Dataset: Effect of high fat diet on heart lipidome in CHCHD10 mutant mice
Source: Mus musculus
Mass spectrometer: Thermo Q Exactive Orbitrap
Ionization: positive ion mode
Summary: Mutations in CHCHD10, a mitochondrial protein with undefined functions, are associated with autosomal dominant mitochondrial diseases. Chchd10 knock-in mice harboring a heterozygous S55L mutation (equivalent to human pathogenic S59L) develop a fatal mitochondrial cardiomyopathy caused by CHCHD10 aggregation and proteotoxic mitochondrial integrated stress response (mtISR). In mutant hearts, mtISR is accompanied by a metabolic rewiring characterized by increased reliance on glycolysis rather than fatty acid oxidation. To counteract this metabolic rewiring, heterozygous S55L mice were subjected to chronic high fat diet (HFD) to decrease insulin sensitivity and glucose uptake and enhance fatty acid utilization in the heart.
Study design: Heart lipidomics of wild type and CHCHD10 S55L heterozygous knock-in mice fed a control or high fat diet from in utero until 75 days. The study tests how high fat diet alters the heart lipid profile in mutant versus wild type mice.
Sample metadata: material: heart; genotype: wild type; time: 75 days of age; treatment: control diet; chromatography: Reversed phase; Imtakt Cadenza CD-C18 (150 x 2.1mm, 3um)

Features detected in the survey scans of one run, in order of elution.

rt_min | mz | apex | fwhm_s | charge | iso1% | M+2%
19.75 | 536.6121 | 3.4e6 | 10 | 1 | 35 | -
19.75 | 705.5615 | 1.9e6 | 10 | - | - | -
19.75 | 780.6273 | 1.1e6 | 9 | - | - | -
19.75 | 540.5339 | 9.5e5 | 8 | - | - | -
19.77 | 758.5683 | 4.0e6 | 14 | - | - | -
19.79 | 625.5186 | 1.6e6 | 13 | 1 | 45 | -
19.79 | 670.1871 | 6.2e5 | 7 | - | - | -
19.81 | 655.5655 | 1.2e6 | 9 | - | - | -
19.81 | 806.6406 | 9.5e5 | 12 | - | - | -
19.81 | 842.5645 | 9.3e5 | 9 | - | - | -
19.81 | 745.5921 | 7.2e5 | 7 | - | - | -
19.81 | 721.5930 | 6.6e5 | 15 | - | - | -
19.81 | 718.5724 | 5.5e5 | 7 | - | - | -
19.81 | 551.6315 | 5.0e5 | 10 | - | - | -
19.83 | 755.5778 | 5.1e6 | 10 | 1 | 28 | -
19.83 | 734.6045 | 2.1e6 | 12 | 1 | 50 | -
19.83 | 873.6548 | 8.0e5 | 6 | - | - | -
19.83 | 1195.7547 | 6.3e5 | 7 | - | - | -
19.83 | 649.5180 | 5.5e5 | 10 | - | - | -
19.85 | 818.5628 | 4.5e6 | 12 | 1 | 46 | -
19.85 | 641.5139 | 2.6e6 | 9 | 1 | 43 | -
19.85 | 833.6507 | 2.3e6 | 20 | 1 | 69 | -
19.85 | 313.2733 | 1.7e6 | 12 | 1 | 24 | -
19.85 | 587.5389 | 8.0e5 | 8 | - | - | -
19.85 | 834.5377 | 7.1e5 | 10 | - | - | -
19.85 | 812.5520 | 6.7e5 | 10 | - | - | -
19.85 | 612.1817 | 4.2e5 | 9 | - | - | -
19.87 | 750.5377 | 4.6e6 | 10 | 1 | 57 | -
19.87 | 667.5293 | 2.5e6 | 10 | 1 | 40 | -
19.87 | 916.7438 | 2.2e6 | 9 | 1 | 58 | 25
19.87 | 852.5863 | 1.9e6 | 14 | 1 | 36 | -
19.87 | 643.5282 | 1.3e6 | 10 | - | - | -
19.87 | 860.6129 | 9.9e5 | 14 | 1 | 60 | -
19.87 | 848.6135 | 6.4e5 | 30 | - | - | -
19.87 | 553.3682 | 5.3e5 | 10 | - | - | -
19.87 | 902.6614 | 5.1e5 | 8 | - | - | -
19.87 | 766.5116 | 4.4e5 | 6 | - | - | -
19.87 | 633.5799 | 3.9e5 | 10 | - | - | -
19.87 | 560.4704 | 3.9e5 | 10 | - | - | -
19.87 | 748.5257 | 3.8e5 | 14 | - | - | -
19.88 | 610.6242 | 3.5e6 | 9 | 1 | 50 | 9
19.88 | 735.5731 | 2.2e6 | 16 | - | - | -
19.88 | 282.2788 | 1.9e6 | 8 | 1 | 20 | -
19.88 | 595.5880 | 1.7e6 | 10 | 1 | 26 | -
19.88 | 1096.0440 | 1.4e6 | 8 | 1 | 73 | 24
19.88 | 552.5345 | 1.3e6 | 9 | 1 | 39 | -
19.88 | 868.6044 | 9.7e5 | 13 | 1 | 70 | -
19.88 | 872.6503 | 9.2e5 | 10 | - | - | -
19.88 | 385.2733 | 7.6e5 | 9 | - | - | -
19.88 | 281.2945 | 7.3e5 | 7 | - | - | -
19.88 | 623.5034 | 4.3e5 | 5 | - | - | -
19.90 | 1074.0622 | 3.8e6 | 8 | 1 | 85 | 31
19.90 | 582.5937 | 3.3e6 | 8 | 1 | 43 | -
19.90 | 581.5723 | 2.5e6 | 9 | 1 | 22 | -
19.90 | 846.6362 | 2.4e6 | 10 | 1 | 58 | -
19.90 | 679.4694 | 2.2e6 | 12 | - | - | -
19.90 | 575.4906 | 1.9e6 | 9 | 1 | 41 | 10
19.90 | 596.6096 | 1.5e6 | 9 | 1 | 39 | -
19.90 | 798.5399 | 1.2e6 | 27 | - | - | -
19.90 | 817.5552 | 9.6e5 | 30 | - | - | -
19.90 | 814.5303 | 9.4e5 | 16 | - | - | -
19.90 | 340.2924 | 4.9e5 | 7 | - | - | -
19.90 | 692.6413 | 4.5e5 | 8 | - | - | -
19.90 | 813.5575 | 3.7e5 | 8 | - | - | -
19.90 | 892.6059 | 3.4e5 | 6 | - | - | -
19.92 | 705.4849 | 4.7e6 | 9 | 1 | 45 | 18
19.92 | 534.5243 | 3.1e6 | 12 | 1 | 38 | -
19.92 | 665.5104 | 1.7e6 | 12 | 1 | 47 | -
19.92 | 712.5841 | 1.1e6 | 17 | 1 | 66 | 31
19.92 | 739.5271 | 5.6e5 | 6 | - | - | -
19.92 | 772.5230 | 4.7e5 | 8 | 1 | 67 | -
19.92 | 755.5020 | 3.3e5 | 5 | - | - | -
19.92 | 886.6288 | 3.2e5 | 8 | - | - | -
19.92 | 794.6852 | 2.8e5 | 7 | - | - | -
19.94 | 849.5962 | 1.3e6 | 9 | 1 | 47 | -
19.94 | 876.6440 | 1.3e6 | 9 | 1 | 69 | -
19.94 | 792.6476 | 1.2e6 | 8 | 1 | 49 | -
19.94 | 584.5612 | 1.0e6 | 9 | 1 | 36 | -
19.94 | 724.5631 | 9.4e5 | 9 | 1 | 47 | -
19.94 | 858.5969 | 8.5e5 | 23 | 1 | 53 | -
19.94 | 865.5734 | 6.0e5 | 9 | 1 | 87 | -
19.94 | 874.6280 | 5.8e5 | 8 | - | - | -
19.94 | 775.5449 | 5.3e5 | 23 | - | - | -
19.94 | 856.5824 | 4.4e5 | 9 | 1 | 65 | -
19.94 | 726.6024 | 3.6e5 | 8 | - | - | -
19.94 | 872.6825 | 3.5e5 | 8 | - | - | -
19.94 | 766.5382 | 3.3e5 | 28 | - | - | -
19.96 | 804.5890 | 5.0e6 | 9 | 1 | 52 | -
19.96 | 736.5862 | 2.5e6 | 10 | 1 | 56 | 21
19.96 | 832.5820 | 1.0e6 | 20 | - | - | -
19.96 | 799.5441 | 7.8e5 | 25 | - | - | -
19.96 | 895.5748 | 7.2e5 | 12 | 1 | 50 | -
19.96 | 741.5415 | 6.1e5 | 9 | - | - | -
19.96 | 828.6212 | 6.1e5 | 5 | - | - | -
19.96 | 921.5912 | 4.4e5 | 9 | - | - | -
19.96 | 757.5157 | 3.3e5 | 8 | - | - | -
19.98 | 830.5657 | 2.0e6 | 10 | 1 | 47 | -
19.98 | 818.6393 | 1.9e6 | 25 | 1 | 52 | -
19.98 | 768.6265 | 3.5e5 | 9 | - | - | -
19.98 | 914.7236 | 3.2e5 | 16 | - | - | -
20.00 | 704.5946 | 1.4e6 | 11 | 1 | 44 | -
20.00 | 751.5630 | 8.8e5 | 47 | - | - | -
20.00 | 731.5006 | 6.8e5 | 14 | - | - | -
20.00 | 622.5405 | 6.7e5 | 12 | 1 | 49 | -
20.00 | 685.4354 | 5.0e5 | 18 | - | - | -
20.00 | 928.7389 | 3.3e5 | 12 | - | - | -
20.00 | 1177.7830 | 3.1e5 | 9 | - | - | -
20.02 | 710.5711 | 4.9e6 | 15 | 1 | 54 | -
20.02 | 731.5773 | 2.3e6 | 9 | 1 | 22 | -
20.02 | 816.5264 | 1.4e6 | 8 | 1 | 48 | 19
20.02 | 560.5399 | 1.3e6 | 11 | 1 | 45 | -
20.02 | 578.5503 | 1.3e6 | 11 | 1 | 49 | -
20.02 | 822.5397 | 1.1e6 | 11 | 1 | 42 | -
20.02 | 715.5269 | 1.1e6 | 19 | 1 | 55 | -
20.02 | 1155.8014 | 8.0e5 | 9 | 1 | 78 | 40
20.02 | 637.5556 | 5.3e5 | 9 | - | - | -
20.02 | 871.6562 | 4.1e5 | 10 | - | - | -
20.02 | 846.5418 | 3.9e5 | 6 | - | - | -
20.02 | 600.5325 | 3.8e5 | 11 | - | - | -
20.02 | 717.5910 | 3.6e5 | 8 | - | - | -
20.02 | 832.5233 | 3.6e5 | 20 | - | - | -
20.02 | 613.4800 | 3.4e5 | 15 | - | - | -
20.02 | 741.3912 | 3.3e5 | 7 | - | - | -
20.04 | 608.5248 | 1.1e6 | 14 | 1 | 33 | -
20.04 | 540.5342 | 8.5e5 | 7 | 1 | 36 | -
20.04 | 879.6964 | 3.4e5 | 9 | 1 | 78 | -
20.04 | 573.4881 | 3.1e5 | 11 | - | - | -
20.06 | 793.6130 | 3.2e6 | 16 | 1 | 64 | -
20.06 | 890.6624 | 3.1e6 | 11 | 1 | 53 | -
20.06 | 742.5365 | 1.4e6 | 11 | 1 | 45 | -
20.06 | 600.5066 | 5.7e5 | 22 | - | - | -
20.06 | 855.6599 | 5.2e5 | 32 | - | - | -
20.06 | 732.5049 | 3.0e5 | 14 | - | - | -
20.06 | 913.7454 | 2.8e5 | 6 | - | - | -
20.08 | 788.6709 | 9.5e5 | 9 | - | - | -
20.08 | 614.4829 | 3.7e5 | 16 | - | - | -
20.08 | 579.5342 | 3.4e5 | 11 | - | - | -
20.08 | 671.5646 | 2.9e5 | 11 | - | - | -
20.10 | 822.5995 | 3.0e6 | 13 | 1 | 59 | -
20.10 | 605.5507 | 2.1e6 | 11 | 1 | 40 | -
20.10 | 784.5257 | 1.5e6 | 9 | 1 | 45 | 15
20.10 | 833.6054 | 6.5e5 | 21 | - | - | -
20.10 | 730.6101 | 6.3e5 | 14 | - | - | -
20.10 | 856.6804 | 4.3e5 | 12 | 1 | 68 | -
20.10 | 834.5393 | 3.8e5 | 11 | 1 | 46 | -
20.10 | 847.6908 | 3.7e5 | 7 | - | - | -
20.10 | 849.6134 | 3.0e5 | 11 | - | - | -
20.12 | 791.5386 | 7.4e5 | 22 | - | - | -
20.12 | 954.6845 | 7.1e5 | 9 | 1 | 50 | -
20.12 | 932.7030 | 6.8e5 | 8 | 1 | 61 | -
20.12 | 1163.7502 | 5.8e5 | 16 | 1 | 75 | -
20.12 | 1156.7682 | 4.3e5 | 8 | 1 | 73 | -
20.12 | 996.8005 | 4.1e5 | 7 | 1 | 59 | -
20.14 | 818.5644 | 2.0e6 | 11 | 1 | 44 | -
20.14 | 1180.7759 | 5.2e5 | 18 | 1 | 76 | -
20.14 | 1192.7741 | 4.1e5 | 22 | - | - | -
20.14 | 1134.7880 | 3.7e5 | 7 | 1 | 84 | -
20.14 | 1185.7307 | 3.6e5 | 16 | 1 | 71 | -
20.16 | 707.5007 | 2.9e6 | 19 | 1 | 53 | 17
20.16 | 750.5595 | 1.6e6 | 61 | - | - | -
20.16 | 767.5797 | 1.1e6 | 11 | 1 | 59 | -
20.16 | 853.6799 | 1.0e6 | 8 | 1 | 67 | -
20.16 | 886.6290 | 1.0e6 | 11 | 1 | 67 | -
20.16 | 714.6050 | 7.1e5 | 7 | 1 | 68 | -
20.16 | 389.3047 | 2.6e5 | 9 | - | - | -
20.18 | 821.6502 | 2.8e6 | 8 | - | - | -
20.18 | 337.2732 | 1.5e6 | 13 | 1 | 21 | -
20.18 | 783.6321 | 1.4e6 | 9 | 1 | 55 | -
20.18 | 614.5536 | 8.5e5 | 9 | 1 | 34 | -
20.18 | 716.5583 | 6.6e5 | 9 | - | - | -
20.18 | 909.5891 | 4.2e5 | 6 | - | - | -
20.20 | 824.6124 | 5.0e6 | 11 | 1 | 50 | -
20.20 | 579.4382 | 4.0e5 | 9 | - | - | -
20.20 | 551.5508 | 3.2e5 | 8 | - | - | -
20.20 | 715.6737 | 3.0e5 | 8 | - | - | -
20.20 | 383.3307 | 2.9e5 | 5 | - | - | -
20.20 | 879.6048 | 2.7e5 | 6 | - | - | -
20.22 | 655.4695 | 1.9e6 | 8 | 1 | 38 | 15
20.22 | 700.5632 | 1.7e6 | 11 | 1 | 45 | 14
20.22 | 872.7167 | 1.5e6 | 11 | 1 | 49 | 14
20.22 | 563.4646 | 1.4e6 | 8 | 1 | 31 | -
20.22 | 799.6032 | 1.2e6 | 21 | - | - | -
20.22 | 888.6436 | 6.1e5 | 14 | 1 | 52 | -
20.22 | 878.6610 | 6.1e5 | 21 | 1 | 85 | -
20.22 | 1130.7522 | 5.8e5 | 9 | 1 | 68 | -
20.22 | 835.6647 | 5.3e5 | 8 | - | - | -
20.22 | 1108.7706 | 5.0e5 | 7 | 1 | 67 | -
20.22 | 553.3896 | 4.3e5 | 16 | 1 | 40 | -
20.22 | 702.6031 | 2.8e5 | 9 | - | - | -
20.22 | 728.6009 | 2.6e5 | 39 | - | - | -
20.24 | 681.4846 | 5.2e6 | 12 | 1 | 44 | 14
20.24 | 805.6766 | 4.1e6 | 9 | 1 | 48 | 13
20.24 | 813.6824 | 3.8e6 | 12 | 1 | 44 | 15
20.24 | 617.5137 | 1.6e6 | 11 | 1 | 51 | -
20.24 | 558.5090 | 9.4e5 | 11 | - | - | -
20.24 | 738.6239 | 8.3e5 | 9 | 1 | 63 | -
20.24 | 523.4717 | 8.1e5 | 9 | 1 | 33 | -
20.24 | 827.6624 | 4.5e5 | 9 | - | - | -
20.24 | 1006.8126 | 3.8e5 | 9 | - | - | -
20.24 | 648.5559 | 3.5e5 | 12 | - | - | -
